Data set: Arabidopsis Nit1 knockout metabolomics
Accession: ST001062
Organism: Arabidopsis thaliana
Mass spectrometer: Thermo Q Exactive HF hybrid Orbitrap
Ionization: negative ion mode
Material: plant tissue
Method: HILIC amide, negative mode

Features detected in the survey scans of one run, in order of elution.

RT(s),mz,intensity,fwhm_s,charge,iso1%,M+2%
545,305.045,3.1e5,4,-,-,-
545,247.046,3.0e5,2,-,-,-
545,353.018,2.9e5,3,-,-,-
545,225.004,2.8e5,8,-,-,-
545,261.025,2.5e5,2,-,-,-
545,287.050,2.5e6,3,1,9,-
545,251.041,2.3e6,3,1,11,9
545,147.029,2.3e6,4,1,3,-
545,275.041,2.2e6,2,1,11,-
545,134.042,2.1e6,2,-,-,-
545,278.052,2.0e6,2,1,11,-
545,114.019,1.9e6,2,-,-,-
545,168.980,1.4e6,3,-,-,-
545,163.024,1.3e6,4,-,-,-
545,231.932,1.2e6,13,-,-,-
545,202.035,1.1e6,3,1,9,-
545,87.007,1.1e6,3,-,-,-
545,301.020,1.0e6,2,-,-,-
545,319.031,9.9e5,3,-,-,-
545,71.012,9.8e5,3,-,-,-
545,415.055,9.5e5,2,-,-,-
545,335.026,9.1e5,3,-,-,-
545,271.050,8.6e5,3,-,-,-
545,293.099,8.5e5,4,-,-,-
545,385.045,8.1e5,2,-,-,-
545,177.040,8.1e5,3,-,-,-
545,173.008,8.0e5,3,-,-,-
545,241.047,7.8e5,4,-,-,-
545,111.008,7.5e5,3,-,-,-
545,259.057,7.5e5,3,-,-,-
545,353.037,7.4e5,3,-,-,-
545,235.046,7.1e5,3,-,-,-
545,218.013,7.1e5,3,-,-,-
545,89.023,6.9e5,9,-,-,-
545,175.024,6.8e5,3,-,-,-
545,232.046,6.5e5,3,-,-,-
545,209.030,6.5e5,3,-,-,-
545,118.997,5.8e5,2,-,-,-
545,229.012,5.8e5,9,-,-,-
545,303.024,5.6e5,3,-,-,-
545,223.046,5.6e5,3,-,-,-
545,391.110,5.5e5,4,-,-,-
545,105.018,5.3e5,4,-,-,-
545,220.046,4.9e5,2,-,-,-
545,217.083,4.9e5,3,-,-,-
545,433.120,4.2e5,4,-,-,-
545,474.147,4.2e5,3,-,-,-
545,273.025,3.7e5,2,-,-,-
545,187.941,3.5e5,13,-,-,-
545,221.030,3.5e5,3,-,-,-
545,161.056,3.2e5,2,-,-,-
545,201.040,3.2e5,2,-,-,-
545,88.987,3.1e5,3,-,-,-
545,272.992,3.1e5,2,-,-,-
545,221.066,3.1e5,3,-,-,-
545,117.015,3.1e5,3,-,-,-
545,117.018,3.0e5,3,-,-,-
545,233.030,3.0e5,3,-,-,-
545,130.195,2.9e5,2,-,-,-
545,311.099,2.8e5,3,-,-,-
545,143.975,2.8e5,1,-,-,-
545,309.047,2.7e5,2,-,-,-
545,133.902,2.7e5,2,-,-,-
545,211.025,2.6e5,2,-,-,-
545,116.006,2.6e5,4,-,-,-
546,217.007,5.3e5,4,-,-,-
546,315.097,4.7e5,3,-,-,-
547,245.054,4.4e5,2,-,-,-
547,168.042,2.5e6,3,1,5,-
547,187.119,2.5e6,3,1,10,-
547,91.002,2.0e6,7,-,-,-
547,78.958,1.9e6,2,-,-,-
548,230.007,9.8e5,3,-,-,-
548,405.092,5.1e5,4,-,-,-
548,362.037,3.0e5,3,-,-,-
548,573.967,4.1e5,5,-,-,-
548,439.086,3.6e5,3,-,-,-
548,250.093,2.8e5,2,-,-,-
549,280.036,1.5e6,4,-,-,-
549,475.990,1.2e6,5,-,-,-
549,135.048,2.5e6,4,-,-,-
549,158.925,1.6e6,7,-,-,-
549,233.151,9.9e5,3,-,-,-
549,142.974,9.9e5,6,-,-,-
549,378.013,6.2e5,4,-,-,-
549,285.122,5.0e5,2,-,-,-
549,481.077,3.0e5,2,-,-,-
549,73.231,3.1e5,7,-,-,-
549,488.878,2.9e5,7,-,-,-
549,198.314,2.6e5,4,-,-,-
549,237.989,2.6e5,3,-,-,-
550,80.962,3.2e5,6,-,-,-
550,98.145,3.0e5,3,-,-,-
550,95.812,3.0e5,4,-,-,-
550,390.901,1.6e6,9,-,-,-
550,164.956,2.6e5,14,-,-,-
551,182.012,1.4e6,2,-,-,-
551,176.926,2.0e6,3,-,-,-
551,172.061,2.0e6,3,1,10,-
551,414.846,3.4e5,9,-,-,-
551,512.823,2.5e5,4,-,-,-
552,96.972,1.6e6,6,-,-,-
552,176.019,2.5e5,4,-,-,-
552,140.011,5.1e5,13,-,-,-
552,194.998,7.6e5,4,-,-,-
552,513.123,5.9e5,3,-,-,-
552,176.980,3.9e5,4,-,-,-
552,461.152,3.2e5,3,-,-,-
553,91.002,1.9e6,5,-,-,-
553,571.129,3.2e5,2,-,-,-
553,473.152,1.1e6,2,1,20,-
553,216.928,6.2e5,14,-,-,-
553,266.088,4.2e5,8,-,-,-
554,101.023,9.6e5,12,-,-,-
554,174.937,8.8e5,3,-,-,-
554,391.076,5.0e5,10,-,-,-
554,364.065,3.9e5,6,-,-,-
555,136.032,8.1e5,4,-,-,-
556,96.959,3.4e6,3,-,-,-
557,275.041,1.4e6,10,-,-,-
557,314.906,1.4e6,10,-,-,-
557,308.099,1.3e6,7,1,10,-
557,412.883,1.1e6,9,-,-,-
557,301.020,1.1e6,8,1,15,-
557,140.982,7.7e5,2,-,-,-
557,406.076,7.4e5,7,-,-,-
557,196.894,5.9e5,10,-,-,-
557,261.073,4.6e5,6,-,-,-
557,362.037,2.9e5,7,-,-,-
557,300.049,1.8e6,5,1,8,-
557,293.045,1.7e6,3,1,13,4
557,398.026,1.3e6,4,1,14,-
557,159.964,8.6e5,10,-,-,-
557,263.041,6.8e5,3,-,-,-
557,96.973,5.1e5,10,-,-,-
557,96.959,1.0e6,3,-,-,-
558,276.989,1.5e6,3,1,6,-
558,203.067,1.2e6,3,1,8,-
558,301.044,4.0e5,3,-,-,-
558,185.056,3.3e5,2,-,-,-
558,553.968,2.7e5,3,-,-,-
559,252.039,8.6e5,5,1,7,-
559,275.089,5.8e5,2,1,9,-
559,455.991,3.8e5,3,-,-,-
559,128.034,2.2e6,8,-,-,-
559,91.002,2.0e6,8,-,-,-
559,101.023,1.0e6,3,-,-,-
559,273.026,3.5e5,8,-,-,-
559,263.018,3.0e5,12,-,-,-
561,154.974,1.8e6,3,-,-,-
561,147.029,5.8e5,7,-,-,-
561,96.959,5.8e5,2,-,-,-
561,319.031,5.0e5,10,1,17,-
561,235.046,4.5e5,9,-,-,-
561,209.030,3.6e5,5,-,-,-
561,204.999,2.7e5,5,-,-,-
562,439.086,4.0e6,2,1,14,3
562,387.115,3.9e6,2,1,13,3
562,341.109,2.1e6,2,1,14,2
562,101.023,1.0e6,6,1,6,-
562,537.063,9.0e5,2,1,13,-
562,231.932,6.6e5,5,-,-,-
562,325.024,3.2e5,2,-,-,-
562,202.035,2.9e5,10,-,-,-
562,112.984,3.6e5,7,-,-,-
562,467.036,3.4e5,1,-,-,-
563,128.034,1.9e6,2,-,-,-
563,134.017,1.4e6,3,-,-,-
563,217.058,5.1e5,1,-,-,-
563,543.171,3.9e5,2,-,-,-
563,71.012,3.2e5,4,-,-,-
563,507.157,3.1e5,2,-,-,-
563,135.017,3.1e5,3,-,-,-
563,496.179,5.4e5,2,-,-,-
563,515.221,3.6e5,3,-,-,-
564,75.007,2.6e5,31,-,-,-
565,179.055,3.8e6,3,1,7,-
565,271.082,3.5e6,4,1,9,-
565,156.077,3.4e6,3,1,6,-
565,567.334,3.2e6,2,1,21,-
565,393.222,2.9e6,2,1,13,-
565,236.100,2.3e6,3,1,7,-
565,209.066,1.9e6,3,1,9,-
565,445.193,1.8e6,3,1,17,-
565,135.048,1.8e6,5,-,-,-
565,410.212,1.6e6,2,-,-,-
565,619.306,1.6e6,3,1,25,-
565,584.324,1.6e6,3,1,20,-
565,253.057,1.3e6,2,-,-,-
565,695.441,1.3e6,2,1,34,-
565,163.060,1.2e6,5,-,-,-
565,154.998,1.0e6,4,-,-,-
565,498.147,8.9e5,2,-,-,-
565,88.039,7.9e5,5,-,-,-
565,266.088,6.6e5,2,-,-,-
565,105.018,5.8e5,5,-,-,-
565,175.024,5.7e5,2,-,-,-
565,129.018,5.0e5,6,-,-,-
565,241.092,4.8e5,5,-,-,-
565,146.045,4.2e5,13,-,-,-
